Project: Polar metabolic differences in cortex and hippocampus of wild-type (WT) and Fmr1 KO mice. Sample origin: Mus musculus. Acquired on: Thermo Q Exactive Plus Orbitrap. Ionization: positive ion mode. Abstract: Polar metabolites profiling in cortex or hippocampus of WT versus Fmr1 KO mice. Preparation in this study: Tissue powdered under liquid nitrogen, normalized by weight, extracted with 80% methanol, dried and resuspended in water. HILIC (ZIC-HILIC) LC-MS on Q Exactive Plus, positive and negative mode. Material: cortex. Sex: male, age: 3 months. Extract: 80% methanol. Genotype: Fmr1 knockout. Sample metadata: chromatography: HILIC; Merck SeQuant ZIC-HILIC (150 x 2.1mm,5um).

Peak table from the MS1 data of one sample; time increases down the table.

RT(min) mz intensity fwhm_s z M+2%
10.83 172.116 9.3e4 44 - -
10.83 116.107 8.6e4 47 - -
10.83 171.138 7.8e4 41 - -
10.85 238.038 4.3e5 16 - -
10.85 131.118 1.0e5 45 - -
10.85 112.112 7.5e4 23 - -
10.85 112.095 7.0e4 17 - -
10.88 76.076 9.9e4 29 - -
10.88 168.990 8.4e4 13 - -
10.88 124.087 7.9e4 12 - -
10.88 286.958 6.9e4 16 - -
10.90 214.099 8.8e4 29 - -
10.93 310.096 7.2e4 20 - -
10.95 188.116 3.7e5 16 - -
10.95 375.224 2.4e5 19 - -
10.95 308.020 9.1e4 12 - -
10.95 178.036 6.5e4 13 - -
10.97 245.077 5.1e5 19 - -
10.97 298.187 4.8e5 23 1 -
10.97 89.060 7.0e4 55 - -
11.00 249.072 3.4e5 34 - -
11.00 933.165 1.4e5 10 - -
11.00 266.966 1.4e5 39 - -
11.00 259.021 1.4e5 19 - -
11.00 172.170 7.2e4 23 - -
11.02 991.173 2.1e5 7 - -
11.02 103.087 1.7e5 29 - -
11.02 930.440 1.1e5 17 - -
11.02 484.976 7.0e4 16 - -
11.05 466.014 3.1e5 20 - -
11.05 989.350 1.2e5 26 - -
11.05 935.441 1.1e5 12 - -
11.05 986.463 9.5e4 16 - -
11.05 362.985 7.9e4 17 - -
11.05 96.045 5.4e4 9 - -
11.07 887.054 1.3e5 12 - -
11.07 885.682 1.2e5 7 - -
11.07 931.553 9.5e4 12 - -
11.07 120.089 6.4e4 38 - -
11.10 127.039 7.0e4 12 - -
11.12 800.477 2.4e5 7 - -
11.12 934.276 2.3e5 25 - -
11.12 322.993 1.3e5 25 - -
11.12 990.349 1.0e5 13 - -
11.12 984.232 1.0e5 9 - -
11.14 338.030 4.2e5 19 - -
11.14 987.583 3.9e5 13 - -
11.14 840.549 3.7e5 26 - -
11.14 934.219 3.6e5 10 - -
11.14 988.231 2.7e5 9 - -
11.14 988.056 1.6e5 10 - -
11.14 936.556 1.4e5 16 - -
11.14 800.524 1.3e5 12 - -
11.14 627.201 1.1e5 13 - -
11.14 989.587 1.0e5 9 - -
11.14 295.059 9.1e4 15 - -
11.17 884.999 5.2e5 15 - -
11.17 840.499 4.6e5 25 - -
11.17 932.831 2.9e5 7 - -
11.17 987.996 2.4e5 16 - -
11.17 800.667 2.2e5 31 - -
11.17 936.333 2.0e5 23 - -
11.17 936.165 1.9e5 20 - -
11.17 886.628 1.8e5 15 - -
11.17 885.736 1.6e5 16 - -
11.17 800.431 1.4e5 26 - -
11.17 103.746 1.3e5 26 - -
11.17 935.607 1.2e5 33 - -
11.17 991.472 1.2e5 19 - -
11.17 103.759 1.1e5 19 - -
11.17 929.779 1.0e5 9 - -
11.17 103.740 9.9e4 23 - -
11.19 987.761 4.4e5 9 - -
11.19 883.892 2.4e5 16 - -
11.19 360.069 2.3e5 20 - -
11.19 935.052 2.2e5 35 - -
11.19 840.249 2.0e5 29 - -
11.19 934.332 1.9e5 31 - -
11.19 883.682 1.9e5 26 - -
11.19 932.443 1.7e5 23 - -
11.19 256.030 1.6e5 19 - -
11.19 884.000 1.5e5 20 - -
11.19 987.289 1.5e5 28 - -
11.19 984.291 1.5e5 15 - -
11.19 931.107 1.3e5 28 3 -
11.19 210.061 7.5e4 10 - -
11.22 989.115 5.1e5 12 1 -
11.22 932.719 4.0e5 19 - -
11.22 987.467 3.1e5 7 - -
11.22 840.298 3.0e5 22 2 -
11.22 987.408 2.8e5 20 - -
11.22 985.878 2.6e5 29 - -
11.22 985.230 1.9e5 20 1 -
11.22 990.935 1.7e5 17 - -
11.22 986.349 1.5e5 12 - -
11.22 931.386 1.5e5 17 - -
11.22 935.218 1.2e5 10 - -
11.22 984.348 1.1e5 20 - -
11.22 884.158 8.3e4 6 - -
11.24 934.109 6.3e5 26 - -
